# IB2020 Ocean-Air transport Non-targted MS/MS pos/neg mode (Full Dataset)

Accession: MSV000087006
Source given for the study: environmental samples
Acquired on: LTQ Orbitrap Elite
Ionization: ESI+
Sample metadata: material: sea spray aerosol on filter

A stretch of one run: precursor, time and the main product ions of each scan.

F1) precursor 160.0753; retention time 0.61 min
Major (over 50%): m/z 160.0747
Moderate (10 to 50%): m/z 160.0859,160.1105
Minor (up to 10%): m/z 159.0912,160.0958,160.1314

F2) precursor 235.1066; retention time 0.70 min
Major (over 50%): m/z 235.1051
Moderate (10 to 50%): m/z 111.0531,151.0384
Minor (up to 10%): m/z 63.8941,75.1070,113.9635,131.9737,147.0795,147.1160,161.0951,165.0529,175.0748,175.1106,175.1472,177.1266,179.1052,189.0895,189.1260,189.1631,211.9300,217.0851,217.1214,217.1595

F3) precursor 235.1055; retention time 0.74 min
Major (over 50%): m/z 235.1051
Moderate (10 to 50%): m/z 111.0532,151.0385
Minor (up to 10%): m/z 113.9636,119.0853,131.9737,137.0956,147.1161,157.0999,161.0956,175.0745,175.1104,175.1477,177.0904,177.1261,179.1052,189.0902,189.1268,189.1627,193.1216,207.0990,217.0842,217.1212,217.1583,217.1941,227.2503

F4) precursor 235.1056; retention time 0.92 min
Major (over 50%): m/z 235.1066
Moderate (10 to 50%): m/z 111.0533,151.0387
Minor (up to 10%): m/z 131.9744,133.1005,159.1171,161.0958,161.1320,175.0755,175.1114,175.1472,179.1068,181.0382,183.0268,189.0438,189.0910,189.1278,193.0859,193.1218,207.0534,217.0861,217.1225,217.1589

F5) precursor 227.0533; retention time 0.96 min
Major (over 50%): m/z 100.1116,227.0521
Moderate (10 to 50%): m/z 209.1644
Minor (up to 10%): m/z 83.0855,117.1382,167.0699,181.0849,181.1208,199.0759,209.0423,209.0950,209.1173

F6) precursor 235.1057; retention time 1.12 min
Major (over 50%): m/z 235.1064
Moderate (10 to 50%): m/z 111.0532,151.0386
Minor (up to 10%): m/z 147.1166,161.0966,165.0903,175.0742,175.1114,177.0906,179.1059,189.0912,189.1641,193.0863,193.1218,207.1009,217.0845,217.1006,217.1214,217.1576

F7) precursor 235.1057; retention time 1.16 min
Major (over 50%): m/z 235.1066
Moderate (10 to 50%): m/z 111.0534,151.0388
Minor (up to 10%): m/z 131.9739,147.1161,161.0960,175.0748,175.1117,175.1487,189.0909,189.1272,193.1222,217.0502,217.0864,217.1223,217.1587

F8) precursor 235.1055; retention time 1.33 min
Major (over 50%): m/z 235.1066
Moderate (10 to 50%): m/z 111.0532,151.0386
Minor (up to 10%): m/z 109.0643,133.1007,147.1166,159.1161,161.0955,175.1117,175.1475,179.1066,189.0913,189.1281,193.0854,193.1221,207.1011,217.0866,217.1224,217.1582

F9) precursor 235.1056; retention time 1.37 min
Major (over 50%): m/z 235.1066
Moderate (10 to 50%): m/z 111.0532,151.0386
Minor (up to 10%): m/z 152.0237,157.1017,161.0964,175.0755,175.1113,175.1485,179.1071,189.0912,189.1281,189.1641,191.1438,193.0867,193.1215,217.1223,217.1590

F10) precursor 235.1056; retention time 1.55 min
Major (over 50%): m/z 235.1064
Moderate (10 to 50%): m/z 111.0531,151.0385
Minor (up to 10%): m/z 131.9742,161.0595,161.0965,175.0745,175.1104,177.1264,189.0908,193.1206,207.1017,217.0132,217.0855,217.1222,217.1584

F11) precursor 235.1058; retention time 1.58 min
Major (over 50%): m/z 235.1066
Moderate (10 to 50%): m/z 111.0531,151.0386
Minor (up to 10%): m/z 133.1008,161.0954,163.1106,175.0744,189.0892,189.1265,189.1624,193.0849,207.1007,217.0107,217.0854,217.1208,217.1572

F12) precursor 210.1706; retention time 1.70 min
Major (over 50%): m/z 144.9615,164.0698,164.1058,186.9651,192.1017
Moderate (10 to 50%): m/z 64.9911,69.9547,83.9064,103.1434,144.1177,150.0904,182.0803,205.0388

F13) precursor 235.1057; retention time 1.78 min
Major (over 50%): m/z 235.1064
Moderate (10 to 50%): m/z 111.0532,151.0385
Minor (up to 10%): m/z 97.0633,147.1168,161.0952,175.0747,175.1115,175.1480,177.0911,179.1057,189.0910,189.1281,193.1218,199.1485,207.0302,217.0141,217.0858,217.1211,217.1585

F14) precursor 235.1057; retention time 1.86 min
Major (over 50%): m/z 235.1066
Moderate (10 to 50%): m/z 111.0533,151.0387
Minor (up to 10%): m/z 137.0595,151.0743,159.1164,161.0586,165.0544,175.0754,175.1108,175.1480,177.0903,189.0544,189.0909,189.1267,189.1642,193.1229,207.0321,214.0885,217.0139,217.1226,217.1577

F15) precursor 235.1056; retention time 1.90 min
Major (over 50%): m/z 235.1066
Moderate (10 to 50%): m/z 111.0532,151.0387
Minor (up to 10%): m/z 151.0759,175.0755,175.1111,175.1484,179.1063,189.0541,189.0905,189.1269,193.0500,207.1006,212.0183,217.0856,217.1229,217.1594,217.1956

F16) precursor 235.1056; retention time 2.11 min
Major (over 50%): m/z 235.1065
Moderate (10 to 50%): m/z 111.0532,151.0385
Minor (up to 10%): m/z 119.0848,137.0585,151.0754,161.0596,161.0955,165.0901,175.0745,175.1117,175.1479,177.1267,189.0907,189.1268,207.0311,207.1500,217.0852,217.1222,217.1588

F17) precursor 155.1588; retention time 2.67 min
Major (over 50%): m/z 121.0977,155.1588
Moderate (10 to 50%): m/z 91.0538,92.0601
Minor (up to 10%): m/z 109.0644,131.9739

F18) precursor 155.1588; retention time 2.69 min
Major (over 50%): m/z 121.0976,155.1586
Moderate (10 to 50%): m/z 91.0538,92.0600
Minor (up to 10%): m/z 109.0642,131.9737

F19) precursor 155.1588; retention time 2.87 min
Major (over 50%): m/z 121.0978,155.1589
Moderate (10 to 50%): m/z 91.0539,92.0601
Minor (up to 10%): m/z 109.0645,113.9635,131.9738,137.0593

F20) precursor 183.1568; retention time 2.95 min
Major (over 50%): m/z 165.1462
Minor (up to 10%): m/z 123.0801,161.0643,165.0910,183.1580

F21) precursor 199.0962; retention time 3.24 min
Major (over 50%): m/z 153.0905,181.0856,199.0978
Moderate (10 to 50%): m/z 135.0800,139.0749,163.0747,171.1123
Minor (up to 10%): m/z 58.0655,67.0542,83.0849,86.0959,93.0694,95.0485,99.0435,107.0848,111.0433,111.0799,121.0636,125.0591,125.0954,128.1060,137.0599,139.0381,143.0847,153.0532,154.1218,167.0689,171.0434,171.0790,171.1481,187.0534,193.0637

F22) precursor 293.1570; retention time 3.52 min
Major (over 50%): m/z 171.1204,293.1575
Minor (up to 10%): m/z 105.0331,153.1097,275.1468

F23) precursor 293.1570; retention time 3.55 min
Major (over 50%): m/z 171.1203,293.1578
Minor (up to 10%): m/z 105.0331,127.1306,153.1091,275.1470

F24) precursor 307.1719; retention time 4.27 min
Major (over 50%): m/z 185.1357,307.1721
Minor (up to 10%): m/z 186.1391

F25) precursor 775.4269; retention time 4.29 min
Major (over 50%): m/z 775.4263
Minor (up to 10%): m/z 775.5471,775.6036

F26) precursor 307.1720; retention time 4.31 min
Major (over 50%): m/z 185.1359,307.1724
Minor (up to 10%): m/z 186.1392

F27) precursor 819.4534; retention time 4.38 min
Major (over 50%): m/z 819.4524
Minor (up to 10%): m/z 819.6443

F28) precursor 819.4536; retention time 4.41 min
Major (over 50%): m/z 819.4530
Minor (up to 10%): m/z 819.5851,819.6453

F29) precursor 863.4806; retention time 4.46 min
Major (over 50%): m/z 863.4785

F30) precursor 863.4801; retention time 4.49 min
Major (over 50%): m/z 863.4789
Minor (up to 10%): m/z 863.6205,863.6868

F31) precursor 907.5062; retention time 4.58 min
Major (over 50%): m/z 907.5044
Minor (up to 10%): m/z 907.6567

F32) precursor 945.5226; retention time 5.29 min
Major (over 50%): m/z 945.5209
Moderate (10 to 50%): m/z 475.2486,493.2598,533.2911,551.3000
Minor (up to 10%): m/z 54.9768,60.0889,75.0496,101.8523,116.1169,125.0460,126.9615,136.0951,151.8172,182.8417,246.9633,288.7911,435.2202,495.7564,554.6669,575.0770,750.0212,826.2307,916.3178,936.3495

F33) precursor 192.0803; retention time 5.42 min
Major (over 50%): m/z 192.0809
Minor (up to 10%): m/z 146.1038,168.9766,169.0642

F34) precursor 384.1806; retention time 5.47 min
Major (over 50%): m/z 206.0780,384.1760
Moderate (10 to 50%): m/z 238.0508,320.1808
Minor (up to 10%): m/z 50.0268,66.9844,71.0927,85.0111,86.9120,89.0773,124.8799,124.8869,132.1485,133.8247,151.0458,152.0540,196.1234,246.1120,249.8726,278.1383,290.3498,308.1631

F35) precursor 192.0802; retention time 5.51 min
Major (over 50%): m/z 192.0805
Moderate (10 to 50%): m/z 169.0643
Minor (up to 10%): m/z 136.0746,146.1040,160.0754,174.0897

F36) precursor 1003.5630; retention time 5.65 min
Major (over 50%): m/z 1003.5601
Moderate (10 to 50%): m/z 493.2598,533.2880,551.3019
Minor (up to 10%): m/z 99.0727,100.0576,131.8804,152.0561,152.8449,198.9553,215.7734,247.9307,262.9836,302.8242,345.2064,406.2625,419.2778,435.2207,475.2451,581.0775,589.8962,591.3224,609.3359,677.6087,696.0169,746.2841,857.1689,884.1363

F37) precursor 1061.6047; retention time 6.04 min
Major (over 50%): m/z 1061.6031
Moderate (10 to 50%): m/z 493.2578,533.2897,551.3043,609.3417
Minor (up to 10%): m/z 61.9751,86.9415,141.9537,152.0205,157.1819,192.8287,205.7797,241.0576,258.1061,297.8349,455.9837,475.2443,591.3254,678.3519,973.2831,1003.8290

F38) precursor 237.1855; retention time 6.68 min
Major (over 50%): m/z 219.1738
Minor (up to 10%): m/z 163.1114,177.1273,191.1420,209.0949,219.1012,219.1368

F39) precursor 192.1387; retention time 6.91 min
Major (over 50%): m/z 192.1374
Moderate (10 to 50%): m/z 119.0486
Minor (up to 10%): m/z 100.0753,168.9760

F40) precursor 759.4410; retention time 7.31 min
Major (over 50%): m/z 699.4296,741.4273
Moderate (10 to 50%): m/z 50.9637,67.0915,73.0377,77.8990,119.8840,120.1167,124.0569,197.1680,214.7540,260.9747,289.9584,451.2610,498.4760,580.5576,639.3239,681.3994,725.5858,728.0518
